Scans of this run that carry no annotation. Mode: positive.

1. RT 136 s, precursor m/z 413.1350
strong (>30%): 136.037 162.019 281.086
medium (5-30%): 137.039 163.021
weak (<5%): 70.032 86.067 110.043 116.045 119.008 120.039 169.113 171.093 187.088 201.103 229.138 268.089 282.089

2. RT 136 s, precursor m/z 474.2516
strong (>30%): 86.066 129.077 148.037 157.075 171.092 205.063
medium (5-30%): 70.033 72.048 102.027 110.043 116.044 120.055 130.026 136.051 141.078 143.095 155.059 159.057 170.025 187.052 201.104 215.122 220.113 229.103 231.079 270.167 317.170 318.156

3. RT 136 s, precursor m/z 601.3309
strong (>30%): 195.094 213.106 310.164 407.222 504.278 601.335
medium (5-30%): 70.033 86.066 98.032 116.045 126.029 167.097 173.071 214.109 231.082 292.154 311.168 371.146 389.157 408.226 505.282
weak (<5%): 155.059 196.097 199.089 213.068 256.117 409.227 599.306

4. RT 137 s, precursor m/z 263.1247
strong (>30%): 120.055
medium (5-30%): 70.033 84.998 103.026 116.044 121.058
weak (<5%): 86.067 91.025 93.041 105.006 110.044 117.047

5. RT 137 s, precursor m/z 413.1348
strong (>30%): 136.037 162.019
medium (5-30%): 70.033 86.066 110.044 116.044 118.059 120.040 137.040 141.079 163.021 169.112 197.109 229.139 281.085
weak (<5%): 84.051 114.028 127.061 129.077 155.061 156.054 173.108 185.074 199.090 207.096 213.105 230.123 282.087

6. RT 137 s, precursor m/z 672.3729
strong (>30%): 213.105 217.101 310.165 407.222 504.278
medium (5-30%): 126.029 141.078 169.075 173.071 195.093 266.136 270.095 288.108 311.168 341.135 342.138 359.147 363.194 387.179 408.225 430.224 458.219 460.249 505.282 506.284 601.331 670.379 672.372

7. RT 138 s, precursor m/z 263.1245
strong (>30%): 120.055
medium (5-30%): 70.033 103.026 116.044 121.058
weak (<5%): 84.998 86.066 93.040 104.029 110.043 117.048

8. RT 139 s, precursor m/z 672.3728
strong (>30%): 213.106 310.164 407.222 504.277
medium (5-30%): 70.033 126.029 141.079 167.098 169.076 195.094 266.135 311.168 363.192 408.226 460.249 505.280 601.332 672.373
weak (<5%): 129.078 214.107 217.100 267.139 270.097 288.107 341.136 506.283 602.339 670.373

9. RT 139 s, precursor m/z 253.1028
strong (>30%): 72.012 207.095
medium (5-30%): 190.067 208.097
weak (<5%): 73.015 84.051 91.025 105.041 110.044 118.039 119.023 124.013 191.069 218.063 225.106

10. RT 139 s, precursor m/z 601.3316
strong (>30%): 173.071 195.094 213.105 310.165 407.223 504.279 601.332
medium (5-30%): 70.033 86.067 110.045 116.045 126.030 129.077 167.096 169.112 185.146 197.109 199.089 213.142 214.108 217.064 227.086 244.112 311.167 328.176 332.135 408.225 505.278

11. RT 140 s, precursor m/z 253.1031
strong (>30%): 72.012 207.095
medium (5-30%): 190.066 208.097
weak (<5%): 73.016 84.052 91.025 105.042 110.044 118.039 119.022 136.050 209.099 218.061 225.106

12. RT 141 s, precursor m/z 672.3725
strong (>30%): 213.105 310.165 407.222 504.278
medium (5-30%): 126.030 129.077 141.078 169.076 195.094 214.106 226.138 266.136 279.120 311.167 363.195 408.226 460.250 505.281 506.286 601.333 670.381 672.372
weak (<5%): 116.044 197.109 246.093 276.140 335.197 602.335

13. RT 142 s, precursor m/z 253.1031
strong (>30%): 72.013 136.052 207.094
medium (5-30%): 91.024 105.041 110.044 118.039 119.023 120.053 124.014 137.055 175.099 193.114 208.098 211.127
weak (<5%): 73.017 84.051 86.066 107.021 123.029 132.021 156.055 164.083 167.056 177.076 190.066 195.094 235.074

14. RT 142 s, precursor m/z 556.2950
strong (>30%): 183.129 211.126 261.130 358.188
medium (5-30%): 70.033 86.067 148.037 171.092 181.077 184.133 199.089 209.074 212.129 278.137 344.172 359.191 459.240 556.296
weak (<5%): 155.059 187.088 213.106 262.133 296.148 312.181 340.177 360.192 409.237 460.243

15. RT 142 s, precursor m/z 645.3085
strong (>30%): 169.113 171.092 197.110 199.089 234.093 330.156 331.152 642.345
medium (5-30%): 70.033 86.066 116.044 129.077 155.057 169.076 198.112 199.052 200.091 217.064 231.081 233.097 298.127 301.101 312.179 313.142 314.124 332.153 414.192 643.347

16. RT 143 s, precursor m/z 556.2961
strong (>30%): 183.129 211.126 261.131 358.188
medium (5-30%): 70.033 86.066 129.077 148.037 155.059 169.076 171.092 181.076 184.132 185.073 187.088 199.089 209.074 212.128 213.070 213.106 244.113 247.114 278.135 312.144 344.172 359.192 459.236 556.294

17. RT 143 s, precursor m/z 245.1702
strong (>30%): 86.066
medium (5-30%): 69.038 70.032 84.015 84.050 84.998 102.064 110.043 114.029 120.054 131.025 169.055 171.070 181.056 182.062 197.051 198.084 199.067 243.063
weak (<5%): 71.040 72.012 91.023 105.046 129.078 129.984 143.048 163.042 198.057

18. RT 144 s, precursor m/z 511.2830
strong (>30%): 116.044 136.051 141.078 169.076 183.129 211.126 213.069 264.156 282.168 325.176 396.215
medium (5-30%): 70.033 86.067 110.044 120.055 129.077 156.054 169.111 171.055 185.144 195.058 196.041 213.105 230.096 326.163 351.192 397.203 511.283

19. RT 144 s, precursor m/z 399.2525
strong (>30%): 70.033 86.066 110.044 169.112 197.109 309.063
medium (5-30%): 72.012 84.050 116.044 120.054 129.076 136.051 156.055 170.115 182.061 183.129 185.144 187.088 193.982 201.104 203.120 221.059 229.137 241.061 265.053 267.106 310.115 354.124

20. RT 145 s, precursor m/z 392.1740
strong (>30%): 86.066 120.055 136.051 199.089
medium (5-30%): 70.033 84.014 102.027 110.045 116.044 121.057 129.076 130.025 166.065 192.081 227.085 231.096 233.148 245.098 249.142 263.124 277.105 281.101
weak (<5%): 72.012 84.051 137.054 157.039 175.097 200.092

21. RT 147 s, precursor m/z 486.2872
strong (>30%): 127.061 155.059
medium (5-30%): 70.033 86.067 110.044 116.044 129.077 141.078 156.059 157.112 183.129 201.103 215.121 226.138 240.155 243.119 254.135 268.152 317.170 339.228 367.223
weak (<5%): 136.051 169.075 169.112 185.144 229.102 230.099 269.155

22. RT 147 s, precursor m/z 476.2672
strong (>30%): 70.033 72.048 86.067 110.044 116.044 120.054 129.077 136.051 143.094 157.074 159.055 171.091 173.108 197.108 199.089 201.105 202.088 219.118 228.118
medium (5-30%): 84.050 130.024 141.079 183.095 185.073 187.090 187.124 227.087 229.103

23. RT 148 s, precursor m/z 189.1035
strong (>30%): 72.012
medium (5-30%): 73.016 84.051 143.096
weak (<5%): 69.037 72.049 86.068 93.016 110.044 115.028 118.038 122.054 122.973 123.071 129.036 130.043 133.060 142.139 143.050 144.056 145.053 145.945 149.083 158.955 175.107 177.056 183.067 187.103

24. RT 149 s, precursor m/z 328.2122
strong (>30%): 215.121
medium (5-30%): 70.033 86.066 110.043 183.130 216.124 229.139
weak (<5%): 71.037 72.048 84.014 84.050 98.032 102.027 116.045 118.060 120.055 126.029 129.077 143.094 156.055 169.113 170.039 211.127 230.141 239.069 281.080 281.117 328.214

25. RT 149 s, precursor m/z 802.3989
strong (>30%): 116.044 341.210 412.177 424.180 442.188 474.215 535.326 555.274 556.276 690.867 729.435 800.413 802.396
medium (5-30%): 70.033 129.077 169.076 199.089 227.085 229.102 231.083 244.149 283.128 346.152 438.263 445.188 559.309 690.372 799.399

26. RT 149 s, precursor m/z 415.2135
strong (>30%): 86.066 110.044 116.044 141.079 143.094 159.054 169.076 187.052 189.105 201.105 223.138 229.102
medium (5-30%): 70.033 72.048 102.026 129.077 132.077 141.041 171.092 173.108 201.072 215.121 228.119 229.138 231.155 254.137 286.126 300.143

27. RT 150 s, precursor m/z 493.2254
strong (>30%): 116.044 136.051
medium (5-30%): 70.033 86.066 110.044 137.055 169.076 187.088 215.085 230.123 251.088 279.120
weak (<5%): 72.049 91.025 119.023 120.053 129.077 143.094 157.074 159.070 183.129 185.074 188.052 215.121 216.089 280.125 306.129 381.206

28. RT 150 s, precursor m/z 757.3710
strong (>30%): 217.101
medium (5-30%): 70.033 116.044 169.076 199.089 209.085 218.105 227.086 288.144 298.130 369.169 585.289 593.269 613.795 614.293 649.313 754.345 755.322 755.364 757.368
weak (<5%): 279.122 346.150 395.184 514.280 537.264 578.276 649.815 650.312

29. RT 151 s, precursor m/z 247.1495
strong (>30%): 86.066 109.997
medium (5-30%): 70.032 84.051 86.030 87.069 96.016 97.996 108.040 110.043 114.028 116.008 120.054 124.013 130.039 166.064 184.076 199.103 245.114
weak (<5%): 72.010 84.998 105.042 116.044 132.076 147.081 156.080 167.048 193.078

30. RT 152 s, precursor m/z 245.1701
strong (>30%): 86.066
medium (5-30%): 84.051 96.016 97.996 105.042 108.041 109.996 129.077 132.078 184.077 199.105
weak (<5%): 69.040 70.033 82.034 84.998 86.031 87.070 110.045 112.050 116.007 116.045 120.055 130.042 142.062 147.078 166.067 169.051 201.085

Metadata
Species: Clitocybe dilatata
Mass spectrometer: impact HD
Run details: material: mushroom fruiting body tissue; setting: wild collected, mushroom festival, rural; extract: methanol
Project: Mount Pisgah Mushrooms 2019 Samples
